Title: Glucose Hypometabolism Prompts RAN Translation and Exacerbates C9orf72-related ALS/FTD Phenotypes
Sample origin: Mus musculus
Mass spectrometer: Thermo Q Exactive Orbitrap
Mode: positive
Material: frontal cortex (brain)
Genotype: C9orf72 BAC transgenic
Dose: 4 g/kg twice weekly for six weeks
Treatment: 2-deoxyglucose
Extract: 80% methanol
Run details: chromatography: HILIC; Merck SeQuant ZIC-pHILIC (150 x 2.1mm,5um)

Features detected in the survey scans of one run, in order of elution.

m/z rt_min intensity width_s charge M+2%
340.224 5.30 3.0e5 18 - -
370.225 5.30 2.1e5 25 - -
803.757 5.30 1.1e5 33 3 -
136.055 5.30 9.8e4 17 - -
728.916 5.30 9.3e4 8 - -
677.745 5.30 7.8e4 13 - -
257.113 5.30 5.2e4 11 - -
375.742 5.32 2.1e5 18 2 -
403.229 5.32 1.4e5 19 - -
392.734 5.32 1.2e5 20 2 -
531.632 5.32 9.0e4 19 - -
572.781 5.32 5.8e4 23 - -
763.455 5.32 5.8e4 23 2 -
645.393 5.32 5.4e4 27 - -
76.708 5.32 4.7e4 25 - -
134.117 5.34 3.4e5 15 - -
357.216 5.34 3.2e5 22 2 -
555.318 5.34 1.8e5 18 2 -
383.729 5.34 1.3e5 17 - -
546.679 5.34 8.3e4 9 - -
516.827 5.34 6.4e4 18 - -
145.133 5.34 6.0e4 33 - -
760.218 5.34 5.4e4 40 - -
403.755 5.34 5.3e4 28 - -
469.773 5.34 5.2e4 10 - -
546.346 5.34 5.1e4 34 - -
76.745 5.34 4.0e4 26 - -
136.112 5.36 4.0e5 25 1 -
717.902 5.36 1.6e5 26 2 -
340.726 5.36 9.6e4 15 - -
210.087 5.36 7.8e4 17 - -
180.101 5.36 7.1e4 40 - -
164.091 5.36 6.7e4 13 - -
769.919 5.36 6.6e4 28 - -
595.330 5.36 6.0e4 15 - -
567.359 5.36 4.3e4 10 - -
393.715 5.38 1.8e5 20 2 -
230.186 5.38 1.0e5 12 - -
230.211 5.38 1.0e5 29 - -
376.722 5.38 9.4e4 23 - -
233.149 5.38 8.7e4 23 - -
463.273 5.38 8.4e4 15 - -
112.050 5.38 8.0e4 15 - -
223.107 5.38 5.9e4 17 - -
443.918 5.38 5.7e4 12 - -
384.878 5.38 5.6e4 16 - -
370.726 5.38 5.4e4 16 - -
931.008 5.38 5.3e4 37 2 -
651.044 5.38 5.0e4 28 - -
216.195 5.38 4.6e4 22 - -
316.161 5.38 4.6e4 6 - -
176.139 5.38 4.4e4 20 - -
353.729 5.40 5.1e5 22 2 -
177.088 5.40 3.4e5 20 - -
462.268 5.40 1.7e5 22 - -
347.148 5.40 1.4e5 10 - -
372.077 5.40 1.3e5 32 - -
258.108 5.40 8.2e4 11 - -
613.384 5.40 7.7e4 31 - -
428.253 5.40 5.6e4 21 - -
576.837 5.40 5.0e4 17 - -
212.149 5.40 4.3e4 30 - -
267.199 5.40 4.2e4 10 - -
690.046 5.42 1.5e5 37 - -
276.179 5.42 1.0e5 15 - -
419.746 5.42 9.4e4 11 - -
367.238 5.42 6.1e4 28 - -
616.365 5.42 5.5e4 14 - -
770.419 5.42 5.3e4 20 - -
768.420 5.42 5.2e4 30 - -
128.953 5.44 2.0e5 135 - -
498.765 5.44 6.4e4 23 - -
206.102 5.44 5.1e4 11 - -
417.771 5.46 1.9e5 30 - -
136.069 5.46 8.2e4 13 - -
266.195 5.48 2.7e5 17 - -
426.266 5.48 2.6e5 26 2 -
199.122 5.48 1.2e5 33 - -
381.162 5.48 8.4e4 8 - -
136.053 5.48 4.7e4 11 - -
253.127 5.51 4.5e5 14 1 -
275.109 5.51 3.7e5 10 1 -
196.096 5.51 3.5e5 14 1 -
136.057 5.51 1.8e5 14 - -
166.086 5.51 1.5e5 19 - -
311.180 5.51 1.2e5 10 - -
408.934 5.51 7.7e4 33 - -
804.970 5.51 7.2e4 29 - -
144.927 5.51 4.9e4 31 - -
154.097 5.51 4.4e4 10 - -
366.737 5.53 1.9e5 25 - -
321.697 5.53 1.5e5 25 - -
126.066 5.53 7.6e4 17 - -
249.120 5.55 1.9e5 9 - -
175.111 5.55 4.5e4 25 - -
129.066 5.55 4.0e4 34 - -
291.083 5.55 4.0e4 6 - -
210.169 5.57 3.9e4 30 - -
137.107 5.59 1.1e5 22 - -
367.222 5.59 5.7e4 24 - -
314.091 5.59 4.9e4 17 - -
385.726 5.61 1.9e5 37 - -
146.111 5.61 9.3e4 9 - -
170.117 5.61 8.3e4 17 - -
371.572 5.61 7.5e4 25 - -
249.138 5.61 5.5e4 43 - -
179.117 5.61 5.1e4 34 - -
489.305 5.61 5.0e4 29 - -
273.180 5.61 4.7e4 14 - -
516.273 5.63 1.5e5 20 - -
129.102 5.63 1.1e5 28 - -
146.123 5.63 9.1e4 9 - -
87.044 5.63 8.4e4 18 - -
254.174 5.63 7.7e4 39 - -
804.468 5.63 6.4e4 29 - -
179.125 5.63 6.2e4 22 - -
137.070 5.63 5.6e4 45 - -
151.086 5.63 4.7e4 42 - -
404.755 5.63 4.7e4 17 - -
262.981 5.63 4.6e4 20 - -
540.311 5.63 4.2e4 18 - -
460.284 5.66 1.7e5 23 2 -
510.311 5.66 1.6e5 22 - -
811.115 5.66 1.2e5 20 1 -
142.159 5.66 1.2e5 27 - -
476.959 5.66 1.0e5 24 3 -
114.059 5.66 9.9e4 14 - -
227.136 5.66 9.9e4 8 - -
729.924 5.66 9.1e4 17 2 -
431.774 5.66 9.1e4 23 - -
370.720 5.66 7.2e4 17 - -
131.089 5.66 6.2e4 18 - -
217.014 5.66 5.5e4 13 - -
597.351 5.66 5.5e4 33 - -
367.556 5.66 5.2e4 15 - -
769.473 5.66 4.8e4 19 - -
589.671 5.66 4.7e4 20 - -
253.060 5.66 4.0e4 8 - -
170.096 5.68 4.5e5 23 1 -
210.133 5.68 3.2e5 17 - -
177.074 5.68 1.9e5 14 - -
152.022 5.68 1.9e5 15 - -
155.092 5.68 1.8e5 14 - -
402.255 5.68 1.7e5 22 2 -
86.071 5.68 7.6e4 17 - -
565.649 5.68 6.9e4 39 3 -
147.114 5.68 6.6e4 18 - -
446.282 5.68 5.4e4 22 - -
248.163 5.68 5.1e4 55 - -
134.096 5.68 4.8e4 34 - -
189.138 5.68 4.5e4 24 - -
178.122 5.70 5.4e5 26 - -
228.122 5.70 3.9e5 13 - -
478.279 5.70 2.9e5 19 - -
249.106 5.70 1.7e5 9 - -
654.684 5.70 1.2e5 22 3 -
811.784 5.70 8.4e4 22 - -
538.821 5.70 6.0e4 25 - -
698.417 5.70 5.4e4 14 - -
154.086 5.70 5.2e4 37 - -
398.736 5.70 4.8e4 24 - -
289.046 5.70 4.7e4 9 - -
158.030 5.70 4.7e4 10 - -
496.805 5.70 4.3e4 9 - -
468.295 5.72 4.1e5 19 - -
354.221 5.72 2.6e5 18 2 -
203.139 5.72 1.8e5 13 - -
811.450 5.72 1.6e5 10 - -
148.042 5.72 1.3e5 13 - -
163.123 5.72 1.3e5 27 - -
512.982 5.72 1.1e5 23 - -
188.128 5.72 1.0e5 20 - -
518.278 5.72 9.6e4 18 - -
510.812 5.72 7.3e4 22 - -
711.417 5.72 6.7e4 20 - -
832.457 5.72 6.1e4 16 2 -
783.925 5.72 5.5e4 23 2 -
325.153 5.72 4.4e4 22 - -
166.072 5.74 2.4e5 15 - -
404.253 5.74 1.7e5 19 - -
491.014 5.74 1.1e5 35 2 -
114.074 5.74 8.4e4 13 - -
279.130 5.74 7.4e4 13 - -
460.298 5.74 4.6e4 14 - -
130.122 5.76 4.1e5 23 - -
102.123 5.76 2.6e5 8 - -
654.350 5.76 1.3e5 25 - -
666.375 5.76 1.2e5 19 2 -
386.228 5.76 8.7e4 32 - -
146.113 5.76 8.4e4 8 - -
389.248 5.76 8.1e4 25 - -
75.100 5.76 4.0e4 8 - -
478.780 5.78 1.1e5 22 2 -
176.037 5.78 9.6e4 14 - -
684.056 5.78 9.4e4 22 - -
513.316 5.78 6.6e4 30 - -
190.180 5.78 5.7e4 34 - -
733.937 5.78 5.5e4 20 2 -
696.903 5.78 5.4e4 19 - -
406.240 5.80 1.8e5 20 - -
710.916 5.80 9.7e4 19 - -
820.920 5.80 5.1e4 19 2 -
117.065 5.80 4.9e4 19 - -
432.764 5.80 4.3e4 28 - -
188.107 5.80 4.0e4 19 - -
122.547 5.83 6.6e4 53 - -
382.242 5.85 8.0e4 13 - -
684.390 5.85 7.4e4 27 - -
86.060 5.85 7.1e4 92 - -
497.304 5.85 6.5e4 18 - -
398.238 5.85 6.5e4 14 - -
169.133 5.85 4.6e4 75 - -
602.346 5.85 4.3e4 13 - -
275.074 5.87 3.4e5 13 - -
253.092 5.87 2.0e5 11 - -
412.236 5.87 1.4e5 15 1 -
506.298 5.87 1.3e5 16 2 -
291.048 5.87 1.0e5 10 - -
427.756 5.87 1.0e5 15 2 -
696.402 5.87 8.9e4 19 - -
200.107 5.87 7.8e4 23 - -
208.097 5.87 7.7e4 15 - -
406.741 5.87 6.9e4 20 - -
371.213 5.87 6.7e4 27 - -
450.921 5.87 6.5e4 11 - -
841.499 5.87 6.4e4 13 2 -
671.395 5.87 5.5e4 20 - -
523.318 5.87 5.0e4 10 - -
731.428 5.87 4.9e4 13 - -
410.262 5.87 4.7e4 8 - -
159.091 5.87 4.5e4 14 - -
534.117 5.89 4.4e5 10 1 17
323.137 5.89 3.5e5 10 1 -
311.145 5.89 2.5e5 12 - -
413.740 5.89 1.5e5 16 2 -
505.292 5.89 1.4e5 20 3 -
406.756 5.89 1.4e5 15 - -
126.091 5.89 1.1e5 36 - -
493.280 5.89 1.1e5 29 - -
271.506 5.89 1.1e5 19 - -
638.029 5.89 9.2e4 23 3 -
308.196 5.89 8.6e4 15 - -
678.905 5.89 8.2e4 20 - -
169.097 5.89 6.9e4 19 - -
364.547 5.89 6.7e4 20 - -
546.641 5.89 6.6e4 26 3 -
316.101 5.89 4.7e4 11 - -
735.907 5.89 4.7e4 12 - -
230.139 5.89 4.6e4 19 - -
680.907 5.89 4.1e4 15 - -
547.616 5.91 2.6e5 21 3 -
143.081 5.91 1.4e5 15 - -
491.265 5.91 1.1e5 29 - -
750.420 5.91 7.7e4 20 2 -
428.745 5.91 7.5e4 19 - -
517.319 5.91 7.2e4 19 - -
662.412 5.91 6.5e4 21 - -
172.096 5.91 5.5e4 20 - -
684.724 5.91 4.0e4 8 - -
210.025 5.93 2.9e5 14 - -
438.085 5.93 1.8e5 11 - -
148.112 5.93 1.7e5 20 - -
481.106 5.93 1.2e5 12 - -
552.837 5.93 1.2e5 23 2 -
378.221 5.93 8.1e4 20 - -
384.070 5.93 7.1e4 16 - -
609.353 5.93 6.5e4 20 - -
599.871 5.93 6.2e4 20 - -
275.685 5.93 5.9e4 16 - -
350.208 5.93 5.9e4 13 - -
549.297 5.93 5.8e4 14 - -
156.113 5.93 4.4e4 10 - -
160.133 5.93 4.1e4 14 - -
302.174 5.93 4.1e4 9 - -
148.097 5.95 2.3e5 15 - -
216.170 5.95 1.8e5 11 - -
477.175 5.95 1.3e5 10 - -
289.040 5.95 1.2e5 16 - -
404.744 5.95 9.5e4 18 2 -
153.138 5.95 5.9e4 19 - -
466.777 5.97 1.3e5 18 2 -
138.055 5.97 1.2e5 29 - -
650.044 5.97 1.2e5 20 3 -
425.048 5.97 7.0e4 15 - -
652.112 5.97 6.0e4 6 - -
134.117 5.97 3.9e4 9 - -
361.229 5.99 4.2e5 15 2 -
232.061 5.99 2.5e5 11 - -
611.265 5.99 2.0e5 14 1 -
438.266 5.99 1.5e5 15 2 -
550.343 5.99 1.4e5 19 2 -
678.403 5.99 1.4e5 24 1 -
480.114 5.99 1.3e5 14 - -
451.948 5.99 1.2e5 17 3 -
504.772 5.99 1.2e5 14 - -
685.319 5.99 1.1e5 22 2 -
599.369 5.99 1.0e5 16 - -
619.985 5.99 8.4e4 9 - -
447.030 5.99 8.1e4 12 - -
248.035 5.99 7.2e4 9 - -
610.861 5.99 6.4e4 12 - -
176.128 5.99 5.9e4 22 - -
273.087 5.99 5.5e4 7 - -
362.207 5.99 4.9e4 25 - -
557.845 5.99 4.4e4 12 - -
524.120 5.99 4.1e4 7 - -
613.282 5.99 4.0e4 6 - -
104.070 6.01 4.5e5 29 - -
340.136 6.01 1.5e5 11 - -
487.785 6.01 1.5e5 19 2 -
581.656 6.01 1.0e5 16 3 -
174.112 6.01 6.9e4 21 - -
594.000 6.01 6.8e4 11 3 -
563.850 6.01 5.3e4 18 - -
190.107 6.01 5.0e4 25 - -
452.259 6.01 5.0e4 10 - -
365.214 6.01 4.5e4 14 - -
855.833 6.01 4.1e4 12 - -
420.237 6.03 1.7e5 15 2 -
390.228 6.03 1.0e5 20 - -
434.254 6.03 4.7e4 12 - -
143.118 6.05 2.1e5 14 - -
291.043 6.05 1.6e5 10 - -
488.035 6.05 1.6e5 20 - -
139.123 6.05 1.3e5 21 - -
298.114 6.05 1.0e5 12 - -
519.786 6.05 5.8e4 14 - -
250.050 6.05 5.6e4 15 - -
270.147 6.05 5.6e4 11 - -
440.264 6.05 5.3e4 14 - -
382.732 6.05 5.0e4 10 - -
536.289 6.05 4.2e4 10 - -
451.256 6.08 5.3e5 16 2 -
219.133 6.08 3.4e5 21 - -
453.277 6.08 2.8e5 15 2 -
444.248 6.08 1.5e5 15 2 -
334.142 6.08 1.5e5 14 - -
534.803 6.08 1.4e5 14 - -
660.382 6.08 1.3e5 19 2 -
672.374 6.08 1.0e5 16 2 -
189.073 6.08 9.7e4 8 - -
493.033 6.08 9.7e4 11 - -
215.069 6.08 9.6e4 8 - -
397.247 6.08 9.3e4 19 - -
481.801 6.08 9.3e4 21 2 -
506.775 6.08 8.7e4 16 - -
389.739 6.08 8.6e4 15 - -
400.732 6.08 7.6e4 16 - -
518.292 6.08 7.1e4 16 - -
442.251 6.08 6.8e4 10 - -
620.318 6.08 6.5e4 20 - -
197.103 6.08 6.5e4 9 - -
269.160 6.08 5.9e4 16 - -
677.383 6.08 5.3e4 11 - -
320.096 6.08 4.7e4 5 - -
582.323 6.08 4.5e4 6 - -
456.620 6.08 4.3e4 14 - -
240.166 6.10 5.3e5 12 2 -
310.147 6.10 1.8e5 8 - -
484.787 6.10 1.6e5 14 2 -
668.886 6.10 1.2e5 15 2 -
232.049 6.10 1.0e5 10 - -
269.062 6.10 9.8e4 10 - -
309.150 6.10 9.4e4 8 - -
855.163 6.10 9.1e4 20 3 -
210.112 6.10 9.0e4 16 - -
455.756 6.10 8.4e4 15 - -
589.345 6.10 6.8e4 19 - -
496.792 6.10 6.4e4 12 - -
584.839 6.10 6.1e4 17 - -
314.087 6.10 6.0e4 7 - -
325.161 6.10 5.9e4 5 - -
573.002 6.10 5.4e4 16 - -
404.141 6.10 4.5e4 5 - -
450.247 6.10 4.0e4 8 - -
240.108 6.12 1.7e5 11 - -
508.288 6.12 7.9e4 14 3 -
89.071 6.12 5.2e4 17 - -
153.066 6.12 4.2e4 12 - -
676.882 6.14 1.9e5 16 - -
470.956 6.14 1.6e5 12 - -
176.164 6.14 8.8e4 20 - -
592.361 6.14 7.6e4 17 2 -
142.086 6.14 6.7e4 50 - -
920.174 6.14 5.8e4 15 - -
378.720 6.14 5.1e4 17 - -
741.943 6.14 5.1e4 10 - -
88.076 6.16 4.6e5 15 - -
250.104 6.16 2.5e5 12 - -
354.230 6.16 2.1e5 14 - -
668.383 6.16 1.9e5 15 1 -
396.747 6.16 1.8e5 15 - -
666.865 6.16 1.3e5 14 2 -
535.302 6.16 1.3e5 14 2 -
276.180 6.16 1.0e5 12 - -
572.668 6.16 9.9e4 15 - -
186.123 6.16 9.1e4 79 - -
741.914 6.16 9.0e4 10 - -
159.020 6.16 8.2e4 10 - -
397.726 6.16 7.5e4 12 - -
